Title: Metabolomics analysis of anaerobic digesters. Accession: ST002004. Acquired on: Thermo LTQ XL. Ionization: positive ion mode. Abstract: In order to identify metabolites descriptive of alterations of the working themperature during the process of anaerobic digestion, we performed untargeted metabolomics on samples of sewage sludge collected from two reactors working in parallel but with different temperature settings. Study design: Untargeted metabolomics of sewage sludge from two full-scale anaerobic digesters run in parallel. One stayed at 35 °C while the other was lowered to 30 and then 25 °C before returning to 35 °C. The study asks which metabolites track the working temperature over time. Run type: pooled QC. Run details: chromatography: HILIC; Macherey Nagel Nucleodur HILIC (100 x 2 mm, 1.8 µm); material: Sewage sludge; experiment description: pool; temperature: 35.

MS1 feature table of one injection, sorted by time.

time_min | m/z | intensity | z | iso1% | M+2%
14.50 | 59.059 | 3.4e4 | - | - | -
14.50 | 200.013 | 1.8e4 | - | - | -
14.50 | 192.544 | 1.5e4 | - | - | -
14.50 | 391.224 | 8.2e3 | - | - | -
14.51 | 98.975 | 4.2e4 | - | - | -
14.51 | 325.073 | 2.3e4 | - | - | -
14.51 | 414.321 | 1.8e4 | - | - | -
14.51 | 177.006 | 1.5e4 | - | - | -
14.52 | 256.951 | 1.8e4 | - | - | -
14.52 | 200.042 | 1.7e4 | - | - | -
14.52 | 307.488 | 1.5e4 | - | - | -
14.52 | 222.026 | 1.3e4 | - | - | -
14.52 | 286.120 | 1.2e4 | - | - | -
14.54 | 166.116 | 9.2e3 | - | - | -
14.55 | 98.975 | 4.6e4 | - | - | -
14.55 | 200.019 | 4.5e4 | - | - | -
14.55 | 183.047 | 3.2e4 | - | - | -
14.55 | 146.094 | 2.3e4 | - | - | -
14.55 | 150.094 | 1.5e4 | - | - | -
14.55 | 398.988 | 7.6e3 | - | - | -
14.57 | 158.012 | 3.8e5 | 1 | 3 | -
14.57 | 241.049 | 6.8e4 | - | - | -
14.57 | 90.525 | 3.0e4 | - | - | -
14.57 | 473.990 | 9.0e3 | - | - | -
14.57 | 100.112 | 8.3e3 | - | - | -
14.58 | 474.974 | 3.3e4 | - | - | -
14.58 | 512.929 | 9.8e3 | - | - | -
14.58 | 243.287 | 9.6e3 | - | - | -
14.58 | 203.032 | 8.7e3 | - | - | -
14.58 | 232.929 | 8.1e3 | - | - | -
14.60 | 81.520 | 3.2e4 | - | - | -
14.60 | 95.523 | 8.3e3 | - | - | -
14.61 | 86.517 | 1.5e4 | - | - | -
14.61 | 167.110 | 1.2e4 | - | - | -
14.61 | 375.251 | 1.1e4 | - | - | -
14.63 | 256.964 | 2.7e5 | - | - | -
14.63 | 354.941 | 1.0e5 | - | - | -
14.63 | 316.001 | 7.0e4 | - | - | -
14.63 | 414.953 | 6.3e4 | - | - | -
14.63 | 102.033 | 2.0e4 | - | - | -
14.63 | 143.994 | 1.7e4 | - | - | -
14.63 | 199.941 | 1.5e4 | - | - | -
14.63 | 228.493 | 1.1e4 | - | - | -
14.63 | 185.058 | 1.0e4 | - | - | -
14.64 | 98.975 | 5.0e4 | - | - | -
14.64 | 356.472 | 1.9e4 | - | - | -
14.64 | 107.031 | 1.7e4 | - | - | -
14.64 | 208.557 | 1.3e4 | - | - | -
14.64 | 339.971 | 9.2e3 | - | - | -
14.66 | 301.984 | 1.6e4 | - | - | -
14.66 | 60.057 | 1.3e4 | - | - | -
14.67 | 200.019 | 7.0e4 | - | - | -
14.67 | 200.027 | 6.2e4 | - | - | -
14.67 | 164.103 | 3.4e4 | - | - | -
14.67 | 141.005 | 3.2e4 | - | - | -
14.67 | 139.999 | 1.6e4 | - | - | -
14.67 | 213.934 | 1.5e4 | - | - | -
14.67 | 259.060 | 1.3e4 | - | - | -
14.67 | 131.162 | 1.1e4 | - | - | -
14.67 | 218.029 | 1.1e4 | - | - | -
14.69 | 170.128 | 2.0e4 | - | - | -
14.69 | 146.099 | 1.2e4 | - | - | -
14.70 | 79.990 | 1.2e4 | - | - | -
14.72 | 164.119 | 1.9e4 | - | - | -
14.72 | 200.009 | 1.8e4 | - | - | -
14.72 | 181.981 | 1.1e4 | - | - | -
14.72 | 262.042 | 1.0e4 | - | - | -
14.73 | 201.026 | 3.2e5 | 1 | 10 | -
14.73 | 166.106 | 1.8e5 | - | - | -
14.73 | 204.015 | 6.8e4 | - | - | -
14.73 | 164.121 | 1.9e4 | - | - | -
14.73 | 496.956 | 1.4e4 | - | - | -
14.73 | 200.037 | 1.3e4 | - | - | -
14.73 | 219.014 | 9.5e3 | - | - | -
14.73 | 268.103 | 8.4e3 | - | - | -
14.73 | 420.970 | 7.9e3 | - | - | -
14.75 | 164.106 | 6.7e4 | - | - | -
14.75 | 261.047 | 1.7e4 | - | - | -
14.75 | 223.010 | 1.6e4 | - | - | -
14.75 | 286.119 | 1.6e4 | - | - | -
14.75 | 320.978 | 1.5e4 | - | - | -
14.75 | 181.032 | 1.2e4 | - | - | -
14.75 | 193.143 | 1.2e4 | - | - | -
14.75 | 255.939 | 9.2e3 | - | - | -
14.75 | 131.117 | 9.1e3 | - | - | -
14.76 | 104.992 | 3.6e4 | - | - | -
14.76 | 474.974 | 3.3e4 | - | - | -
14.76 | 139.989 | 1.4e4 | - | - | -
14.76 | 165.116 | 1.3e4 | - | - | -
14.76 | 162.989 | 1.0e4 | - | - | -
14.76 | 200.063 | 9.9e3 | - | - | -
14.78 | 307.488 | 2.4e4 | - | - | -
14.78 | 302.305 | 9.9e3 | - | - | -
14.78 | 98.965 | 9.0e3 | - | - | -
14.79 | 98.975 | 5.6e4 | - | - | -
14.79 | 220.021 | 4.1e4 | 1 | 21 | -
14.79 | 317.989 | 3.2e4 | - | - | -
14.79 | 139.999 | 1.7e4 | - | - | -
14.79 | 65.019 | 1.3e4 | - | - | -
14.79 | 286.107 | 1.2e4 | - | - | -
14.81 | 123.091 | 3.1e5 | - | - | -
14.81 | 200.028 | 4.8e4 | - | - | -
14.82 | 260.044 | 1.8e5 | - | - | -
14.82 | 377.007 | 4.7e4 | - | - | -
14.82 | 81.520 | 2.7e4 | - | - | -
14.82 | 201.020 | 1.7e4 | - | - | -
14.82 | 309.099 | 1.2e4 | - | - | -
14.82 | 391.224 | 1.1e4 | - | - | -
14.82 | 207.158 | 1.1e4 | - | - | -
14.82 | 168.122 | 1.0e4 | - | - | -
14.82 | 163.132 | 9.1e3 | - | - | -
14.84 | 217.049 | 5.8e4 | - | - | -
14.84 | 147.112 | 3.3e4 | - | - | -
14.84 | 164.079 | 1.9e4 | - | - | -
14.84 | 257.967 | 1.6e4 | - | - | -
14.84 | 355.944 | 1.3e4 | - | - | -
14.84 | 317.005 | 1.1e4 | - | - | -
14.84 | 207.488 | 1.1e4 | - | - | -
14.84 | 200.037 | 1.1e4 | - | - | -
14.85 | 158.985 | 2.5e4 | - | - | -
14.85 | 298.994 | 2.5e4 | - | - | -
14.85 | 139.991 | 1.0e4 | - | - | -
14.87 | 164.107 | 7.0e4 | - | - | -
14.87 | 200.018 | 5.0e4 | - | - | -
14.87 | 164.121 | 9.9e3 | - | - | -
14.88 | 158.986 | 2.7e4 | - | - | -
14.89 | 243.287 | 1.1e4 | - | - | -
14.91 | 202.019 | 2.1e4 | - | - | -
14.91 | 175.118 | 9.5e3 | - | - | -
14.91 | 181.032 | 8.7e3 | - | - | -
14.92 | 572.941 | 2.4e4 | - | - | -
14.92 | 356.939 | 1.1e4 | - | - | -
14.92 | 197.960 | 1.1e4 | - | - | -
14.92 | 274.274 | 1.0e4 | - | - | -
14.92 | 131.117 | 8.4e3 | - | - | -
14.92 | 242.053 | 7.9e3 | - | - | -
14.94 | 358.012 | 2.8e4 | - | - | -
14.94 | 256.951 | 2.5e4 | - | - | -
14.94 | 277.478 | 2.4e4 | - | - | -
14.94 | 185.021 | 1.8e4 | - | - | -
14.94 | 164.140 | 1.6e4 | - | - | -
14.94 | 191.022 | 1.6e4 | - | - | -
14.94 | 218.974 | 9.6e3 | - | - | -
14.94 | 258.971 | 9.0e3 | - | - | -
14.94 | 321.957 | 8.1e3 | - | - | -
14.94 | 59.067 | 7.7e3 | - | - | -
14.94 | 98.000 | 7.6e3 | - | - | -
14.95 | 59.061 | 3.5e4 | - | - | -
14.95 | 146.093 | 2.8e4 | - | - | -
14.95 | 420.280 | 1.3e4 | - | - | -
14.95 | 330.897 | 8.8e3 | - | - | -
14.97 | 146.980 | 1.4e4 | - | - | -
14.97 | 260.957 | 1.2e4 | - | - | -
14.97 | 512.930 | 9.4e3 | - | - | -
14.98 | 287.116 | 6.7e4 | - | - | -
14.98 | 237.978 | 3.0e4 | - | - | -
14.98 | 65.019 | 1.4e4 | - | - | -
14.98 | 164.099 | 1.2e4 | - | - | -
14.98 | 102.033 | 1.1e4 | - | - | -
14.98 | 386.482 | 1.1e4 | - | - | -
15.00 | 267.171 | 9.2e3 | - | - | -
15.01 | 200.031 | 2.2e4 | - | - | -
15.01 | 199.180 | 8.2e3 | - | - | -
15.03 | 200.018 | 5.5e4 | - | - | -
15.03 | 391.283 | 1.2e4 | - | - | -
15.04 | 287.116 | 6.9e4 | - | - | -
15.04 | 255.989 | 2.6e4 | - | - | -
15.04 | 160.515 | 7.4e3 | - | - | -
15.06 | 81.987 | 4.8e4 | - | - | -
15.06 | 159.999 | 1.3e4 | - | - | -
15.06 | 192.544 | 1.2e4 | - | - | -
15.07 | 268.097 | 2.1e4 | - | - | -
15.07 | 153.090 | 1.2e4 | - | - | -
15.09 | 143.994 | 1.5e4 | - | - | -
15.09 | 139.987 | 1.3e4 | - | - | -
15.09 | 355.945 | 1.1e4 | - | - | -
15.09 | 166.116 | 8.0e3 | - | - | -
15.10 | 164.104 | 2.9e4 | - | - | -
15.10 | 241.528 | 2.5e4 | - | - | -
15.10 | 146.093 | 2.4e4 | - | - | -
15.10 | 256.952 | 2.3e4 | - | - | -
15.10 | 114.091 | 1.8e4 | - | - | -
15.10 | 223.010 | 1.3e4 | - | - | -
15.10 | 200.945 | 1.0e4 | - | - | -
15.10 | 398.989 | 8.4e3 | - | - | -
15.12 | 200.032 | 1.9e4 | - | - | -
15.12 | 302.305 | 1.0e4 | - | - | -
15.13 | 287.116 | 6.8e4 | - | - | -
15.13 | 220.021 | 3.3e4 | - | - | -
15.13 | 146.099 | 1.6e4 | - | - | -
15.13 | 82.026 | 1.1e4 | - | - | -
15.13 | 167.110 | 8.7e3 | - | - | -
15.15 | 163.968 | 3.6e4 | - | - | -
15.15 | 326.067 | 1.6e4 | - | - | -
15.15 | 139.990 | 1.5e4 | - | - | -
15.16 | 105.042 | 2.7e4 | - | - | -
15.16 | 358.934 | 1.0e4 | - | - | -
15.16 | 157.999 | 9.9e3 | - | - | -
15.16 | 131.162 | 8.1e3 | - | - | -
15.16 | 157.997 | 7.9e3 | - | - | -
